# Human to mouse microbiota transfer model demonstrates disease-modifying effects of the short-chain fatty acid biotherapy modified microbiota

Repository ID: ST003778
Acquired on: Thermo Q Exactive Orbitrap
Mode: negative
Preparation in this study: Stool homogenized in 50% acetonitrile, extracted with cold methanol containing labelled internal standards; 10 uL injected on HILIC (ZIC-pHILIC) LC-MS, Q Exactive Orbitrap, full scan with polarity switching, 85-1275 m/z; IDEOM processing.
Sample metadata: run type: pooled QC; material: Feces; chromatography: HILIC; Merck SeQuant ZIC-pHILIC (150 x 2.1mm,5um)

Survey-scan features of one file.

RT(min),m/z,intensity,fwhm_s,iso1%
17.42,118.9576,4.5e4,39,-
17.43,242.0516,1.5e5,13,-
17.43,713.4734,1.5e5,18,-
17.43,339.0694,9.0e4,13,-
17.43,533.2525,7.9e4,55,-
17.43,516.3294,7.6e4,38,-
17.43,217.0295,7.1e4,11,-
17.43,261.1371,4.8e4,33,-
17.45,154.9473,9.7e4,85,-
17.45,219.0360,4.4e4,15,-
17.46,184.9855,2.7e5,33,-
17.46,178.0508,2.3e5,15,-
17.46,96.9770,1.4e5,12,-
17.46,298.0929,8.9e4,13,-
17.46,235.0133,6.2e4,15,-
17.58,94.9906,4.4e4,50,-
17.61,241.0118,3.9e5,13,8
17.62,288.1564,5.4e4,111,-
17.67,98.9668,2.6e5,13,-
17.69,203.1036,1.6e5,14,-
17.69,275.0886,7.7e4,13,-
17.71,96.9770,1.5e5,12,-
17.71,452.8094,5.7e4,57,-
17.75,280.8720,9.6e4,109,-
17.75,96.9847,4.5e4,121,-
17.77,204.9132,1.3e5,97,-
17.80,261.0728,1.1e5,20,-
17.80,430.8222,5.1e4,33,-
17.80,450.8156,5.1e4,54,-
17.87,173.9573,5.8e4,87,-
17.88,269.0390,4.4e4,13,-
17.90,247.0571,3.1e5,14,8
17.90,229.0464,5.7e4,12,-
17.91,146.9659,1.3e5,68,-
17.91,274.1407,4.4e4,15,-
17.91,358.8547,4.3e4,62,-
17.93,188.9392,2.8e5,96,-
17.93,286.9227,5.1e4,59,-
17.93,317.8654,4.6e4,40,-
17.95,588.0737,5.5e4,16,-
